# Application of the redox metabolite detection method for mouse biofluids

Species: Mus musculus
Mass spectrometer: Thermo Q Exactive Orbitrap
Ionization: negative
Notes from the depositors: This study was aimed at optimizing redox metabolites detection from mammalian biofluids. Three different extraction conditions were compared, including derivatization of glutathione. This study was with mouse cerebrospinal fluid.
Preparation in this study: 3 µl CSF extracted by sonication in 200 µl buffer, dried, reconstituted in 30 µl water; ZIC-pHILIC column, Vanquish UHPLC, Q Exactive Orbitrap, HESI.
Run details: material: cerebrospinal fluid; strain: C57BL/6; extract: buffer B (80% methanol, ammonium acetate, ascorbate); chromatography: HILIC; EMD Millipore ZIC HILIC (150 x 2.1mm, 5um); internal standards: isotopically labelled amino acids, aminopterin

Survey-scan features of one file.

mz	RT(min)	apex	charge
96.977	4.86	1.2e5	-
240.051	4.86	3.3e4	-
319.067	4.86	2.3e4	-
170.082	4.86	2.1e4	-
236.096	4.86	2.1e4	-
334.078	4.86	2.0e4	-
341.115	4.86	1.9e4	-
306.058	4.88	9.7e4	-
243.062	4.88	7.1e4	-
116.035	4.88	4.6e4	-
169.087	4.88	4.1e4	-
207.139	4.88	2.8e4	-
94.993	4.88	2.8e4	-
210.002	4.88	2.5e4	-
214.044	4.88	2.3e4	-
112.040	4.88	2.3e4	-
277.056	4.88	2.1e4	-
94.977	4.88	1.9e4	-
173.096	4.91	8.1e4	-
140.035	4.91	3.3e4	-
132.930	4.91	2.7e4	-
305.037	4.91	2.6e4	-
125.061	4.91	2.1e4	-
265.044	4.93	6.5e4	-
169.014	4.93	3.7e4	-
161.046	4.93	3.6e4	-
156.075	4.93	2.8e4	-
77.970	4.93	2.3e4	-
176.028	4.93	2.3e4	-
337.066	4.93	2.2e4	-
121.041	4.93	2.2e4	-
159.103	4.93	1.9e4	-
149.061	4.93	1.9e4	-
137.036	4.96	1.1e5	-
244.046	4.96	6.1e4	-
232.925	4.96	5.3e4	-
170.010	4.96	2.2e4	-
315.084	4.98	1.2e5	1
291.036	4.98	5.7e4	-
159.041	4.98	3.3e4	-
88.988	4.98	3.3e4	-
293.052	4.98	2.9e4	-
187.061	4.98	2.1e4	-
445.094	4.98	2.1e4	-
279.039	4.98	2.0e4	-
213.150	4.98	2.0e4	-
93.019	5.01	3.4e4	-
194.082	5.01	3.3e4	-
146.046	5.01	2.4e4	-
430.092	5.01	2.2e4	-
444.090	5.03	9.5e4	-
96.977	5.03	1.3e5	-
145.062	5.03	5.0e4	-
185.082	5.03	4.0e4	-
185.021	5.03	3.1e4	-
230.031	5.03	2.8e4	-
155.072	5.03	2.7e4	-
133.066	5.03	2.3e4	-
74.994	5.03	2.1e4	-
139.015	5.03	2.0e4	-
213.015	5.03	1.9e4	-
89.019	5.06	3.2e4	-
221.182	5.06	2.5e4	-
112.040	5.06	2.3e4	-
165.997	5.06	2.2e4	-
167.058	5.06	2.2e4	-
256.046	5.06	2.0e4	-
173.118	5.06	1.9e4	-
373.042	5.08	1.1e5	1
373.986	5.08	7.4e4	-
245.078	5.08	6.2e4	-
200.030	5.08	2.7e4	-
139.051	5.08	2.4e4	-
243.051	5.08	2.4e4	-
125.097	5.08	2.2e4	-
376.053	5.08	2.0e4	-
141.056	5.08	1.9e4	-
401.048	5.11	1.4e5	-
250.057	5.11	1.1e5	-
160.062	5.11	7.2e4	-
350.110	5.11	6.2e4	1
220.936	5.11	4.1e4	-
217.053	5.11	3.9e4	-
231.032	5.11	2.8e4	-
392.048	5.11	2.7e4	-
153.031	5.11	2.3e4	-
270.976	5.11	2.1e4	-
107.934	5.11	2.1e4	-
251.165	5.11	2.0e4	-
89.002	5.13	4.8e4	-
189.976	5.13	3.3e4	-
213.143	5.13	2.2e4	-
96.970	5.13	2.0e4	-
89.033	5.16	4.5e4	-
220.147	5.16	3.9e4	-
298.047	5.16	3.0e4	-
166.015	5.16	2.2e4	-
229.968	5.18	5.1e4	-
89.047	5.18	5.0e4	-
89.015	5.18	3.4e4	-
211.134	5.18	2.6e4	-
112.004	5.18	2.0e4	-
161.981	5.21	9.2e4	-
167.994	5.21	9.0e4	-
222.002	5.21	6.0e4	-
123.020	5.21	4.2e4	-
125.900	5.21	2.5e4	-
123.056	5.21	2.4e4	-
180.990	5.21	2.3e4	-
112.040	5.21	2.1e4	-
125.036	5.21	2.0e4	-
221.118	5.21	1.9e4	-
96.009	5.23	1.3e5	-
134.047	5.23	4.2e4	-
93.019	5.23	3.6e4	-
200.030	5.23	3.1e4	-
295.940	5.23	3.1e4	-
402.051	5.23	2.9e4	-
173.082	5.23	2.7e4	-
217.036	5.23	2.6e4	-
105.056	5.23	2.3e4	-
299.044	5.23	2.2e4	-
319.899	5.23	2.0e4	-
157.034	5.26	1.2e5	-
423.030	5.26	8.7e4	-
163.025	5.26	6.1e4	-
89.047	5.26	4.1e4	-
91.040	5.26	4.1e4	-
172.025	5.26	2.8e4	-
136.028	5.26	2.8e4	-
194.940	5.26	2.6e4	-
201.974	5.26	2.4e4	-
159.103	5.26	2.0e4	-
173.118	5.26	1.9e4	-
227.129	5.26	1.9e4	-
202.024	5.28	7.6e4	-
113.036	5.28	1.9e4	-
395.390	5.28	1.9e4	-
141.007	5.31	1.0e5	-
115.021	5.31	5.9e4	-
192.998	5.31	5.4e4	-
228.015	5.31	4.3e4	-
224.083	5.31	3.8e4	-
364.992	5.31	3.7e4	-
313.165	5.31	3.2e4	-
89.015	5.31	3.0e4	-
222.915	5.31	2.5e4	-
231.015	5.31	2.2e4	-
138.942	5.31	2.0e4	-
252.073	5.31	2.0e4	-
125.061	5.31	1.9e4	-
89.029	5.33	4.4e4	-
220.147	5.33	3.9e4	-
123.009	5.33	3.0e4	-
146.046	5.33	2.8e4	-
207.012	5.33	2.8e4	-
124.008	5.33	2.8e4	-
298.990	5.33	2.3e4	-
201.113	5.33	2.2e4	-
298.943	5.33	2.2e4	-
80.012	5.33	2.0e4	-
89.033	5.36	4.9e4	-
295.265	5.36	1.9e4	-
171.078	5.38	8.5e4	-
199.098	5.38	3.5e4	-
346.042	5.38	2.4e4	-
125.024	5.38	2.3e4	-
299.044	5.38	2.2e4	-
246.062	5.41	5.0e4	-
207.139	5.41	3.1e4	-
93.019	5.41	3.0e4	-
157.051	5.41	2.9e4	-
197.958	5.41	2.4e4	-
238.128	5.41	2.4e4	-
96.970	5.41	2.3e4	-
261.042	5.41	2.3e4	-
89.030	5.41	2.2e4	-
216.052	5.41	2.2e4	-
236.106	5.41	2.1e4	-
125.900	5.41	2.0e4	-
245.031	5.41	1.9e4	-
306.986	5.43	1.2e5	-
298.943	5.43	7.8e4	-
416.948	5.43	3.2e4	-
89.047	5.43	3.0e4	-
364.992	5.43	2.5e4	-
253.145	5.43	2.2e4	-
180.990	5.43	2.1e4	-
89.028	5.46	1.1e5	-
109.041	5.46	6.0e4	-
199.134	5.46	2.4e4	-
236.096	5.46	2.2e4	-
103.015	5.48	5.6e4	-
131.071	5.48	2.5e4	-
153.092	5.48	2.1e4	-
127.051	5.51	5.3e4	-
180.958	5.51	2.0e4	-
236.005	5.51	1.9e4	-
170.082	5.51	1.8e4	-
223.036	5.53	2.4e4	-
207.945	5.53	2.0e4	-
136.101	5.56	3.0e4	-
101.981	5.58	2.3e4	-
74.994	5.58	1.9e4	-
193.072	5.61	1.5e5	-
204.913	5.61	5.3e4	-
142.999	5.61	3.2e4	-
253.093	5.61	2.8e4	-
235.954	5.61	2.2e4	-
212.002	5.61	2.2e4	-
430.092	5.63	2.0e4	-
360.889	5.63	3.0e4	-
193.009	5.63	2.9e4	-
93.019	5.63	2.1e4	-
177.041	5.66	1.2e5	-
233.030	5.66	8.4e4	-
298.914	5.66	4.8e4	-
300.036	5.66	4.4e4	-
347.063	5.66	3.0e4	-
261.025	5.66	2.2e4	-
283.256	5.66	2.2e4	-
152.989	5.66	2.2e4	-
270.942	5.66	2.1e4	-
397.227	5.66	2.0e4	-
341.196	5.66	1.9e4	-
257.982	5.68	1.6e5	-
306.986	5.68	1.6e5	-
416.947	5.68	3.3e4	-
364.991	5.68	2.7e4	-
204.971	5.69	3.5e4	-
123.056	5.69	2.6e4	-
129.092	5.71	1.4e5	-
182.989	5.71	4.8e4	-
223.134	5.71	2.4e4	-
191.108	5.71	2.3e4	-
112.004	5.71	2.0e4	-
233.191	5.71	1.9e4	-
155.002	5.74	6.0e4	-
320.896	5.74	5.0e4	1
123.009	5.74	2.4e4	-
165.997	5.74	2.0e4	-
151.077	5.74	1.9e4	-
283.057	5.75	5.3e4	-
169.018	5.76	5.6e4	-
220.936	5.76	4.1e4	-
234.158	5.76	2.4e4	-
310.878	5.76	2.3e4	-
244.046	5.76	1.9e4	-
243.015	5.79	5.9e4	-
298.943	5.79	5.3e4	-
217.036	5.79	3.2e4	-
293.143	5.79	1.8e4	-
260.041	5.81	5.5e4	-
217.083	5.81	3.3e4	-
184.968	5.81	2.9e4	-
199.025	5.81	2.1e4	-
253.145	5.81	1.9e4	-
334.897	5.83	2.8e4	-
203.020	5.84	8.0e4	-
211.025	5.84	2.9e4	-
130.096	5.84	2.0e4	-
119.035	5.86	1.1e5	-
134.049	5.86	7.5e4	-
155.010	5.86	4.9e4	-
276.932	5.86	3.6e4	-
222.915	5.86	3.3e4	-
140.986	5.86	2.7e4	-
190.010	5.86	2.4e4	-
168.013	5.86	2.1e4	-
265.164	5.86	2.0e4	-
153.031	5.86	1.9e4	-
232.925	5.88	4.2e4	-
257.982	5.89	1.2e5	-
228.932	5.89	1.2e5	-
152.989	5.89	3.2e4	-
173.958	5.89	2.8e4	-
136.974	5.89	2.6e4	-
149.046	5.89	2.4e4	-
139.015	5.89	2.4e4	-
221.182	5.89	2.3e4	-
267.073	5.91	6.9e4	-
306.985	5.91	6.0e4	-
150.017	5.91	4.7e4	-
332.062	5.91	3.8e4	-
124.040	5.91	3.2e4	-
294.904	5.91	3.1e4	-
147.066	5.91	2.8e4	-
185.057	5.91	2.8e4	-
291.060	5.91	2.7e4	-
260.929	5.91	2.4e4	-
293.052	5.91	2.2e4	-
201.113	5.91	2.2e4	-
319.900	5.91	2.1e4	-
166.023	5.91	2.0e4	-
257.925	5.91	1.9e4	-
155.072	5.94	3.1e4	-
93.019	5.94	3.1e4	-
127.948	5.94	3.0e4	-
194.082	5.94	3.0e4	-
112.999	5.94	2.2e4	-
165.997	5.94	2.2e4	-
211.134	5.94	2.1e4	-
275.089	5.94	2.0e4	-
163.025	5.94	1.9e4	-
236.005	5.96	4.1e4	-
96.977	5.96	1.0e5	-
162.960	5.96	8.1e4	-
244.906	5.96	4.0e4	-
250.057	5.96	3.8e4	-
74.025	5.96	2.2e4	-
223.134	5.96	2.2e4	-
180.989	5.96	2.1e4	-
213.143	5.96	1.9e4	-
306.985	5.98	5.3e4	-
254.015	5.99	1.6e5	-
226.997	5.99	5.3e4	-
170.028	5.99	3.8e4	-
194.940	5.99	2.8e4	-
221.118	5.99	2.0e4	-
140.035	5.99	1.9e4	-
169.123	6.04	3.4e4	-
224.083	6.04	3.3e4	-
232.046	6.04	2.5e4	-
233.030	6.04	2.1e4	-
146.010	6.04	2.1e4	-
426.938	6.06	7.9e4	-
355.031	6.06	2.5e4	-
207.051	6.06	9.3e4	-
187.014	6.06	8.5e4	-
229.083	6.06	5.1e4	-
298.943	6.06	4.5e4	-
342.047	6.06	3.1e4	-
125.024	6.06	3.0e4	-
244.985	6.06	2.8e4	-
311.296	6.06	2.8e4	-
182.989	6.06	2.7e4	-
124.040	6.06	2.5e4	-
220.147	6.09	3.4e4	-
125.036	6.09	3.1e4	-
94.978	6.09	2.3e4	-
153.031	6.11	2.0e4	-
225.186	6.14	3.7e4	-
223.024	6.14	2.9e4	-
93.019	6.14	2.7e4	-
148.044	6.14	2.6e4	-
125.900	6.14	2.5e4	-
130.023	6.14	2.2e4	-
202.036	6.14	2.1e4	-
80.965	6.16	1.6e5	-
96.977	6.16	1.1e5	-
144.030	6.16	1.1e5	-
187.072	6.16	1.0e5	-
154.058	6.16	8.4e4	-
126.020	6.16	7.5e4	-
250.021	6.16	6.3e4	-
426.938	6.16	5.6e4	-
88.988	6.16	5.5e4	-
172.025	6.16	3.7e4	-
355.030	6.16	3.3e4	-
186.966	6.16	3.2e4	-
212.002	6.16	3.1e4	-
199.134	6.16	2.7e4	-
168.012	6.16	2.4e4	-
280.207	6.16	2.2e4	-
262.153	6.16	2.1e4	-
165.997	6.16	2.1e4	-
153.092	6.16	2.1e4	-
80.012	6.16	2.0e4	-
465.305	6.16	1.9e4	-
272.041	6.16	1.9e4	-
370.967	6.16	1.9e4	-
157.014	6.19	1.2e5	-
203.083	6.19	9.9e4	-
419.021	6.19	7.7e4	-
317.019	6.19	7.1e4	-
112.988	6.19	5.1e4	-
262.978	6.19	5.1e4	-
134.047	6.19	4.5e4	-
144.958	6.19	4.5e4	-
124.996	6.19	4.2e4	-
380.056	6.19	3.4e4	1
298.047	6.19	3.4e4	-
121.041	6.19	2.6e4	-
223.134	6.19	2.6e4	-
167.038	6.19	2.5e4	-
170.010	6.19	2.4e4	-
377.063	6.19	2.0e4	-
151.076	6.19	2.0e4	-
224.028	6.19	1.9e4	-
361.042	6.21	5.2e4	-
331.079	6.21	2.8e4	-
187.032	6.21	1.5e5	-
272.972	6.21	9.8e4	-
265.002	6.21	6.0e4	-
98.001	6.21	5.9e4	-
91.040	6.21	3.8e4	-
336.009	6.21	3.7e4	-
96.970	6.21	3.2e4	-
116.934	6.21	2.9e4	-
186.957	6.21	2.9e4	-
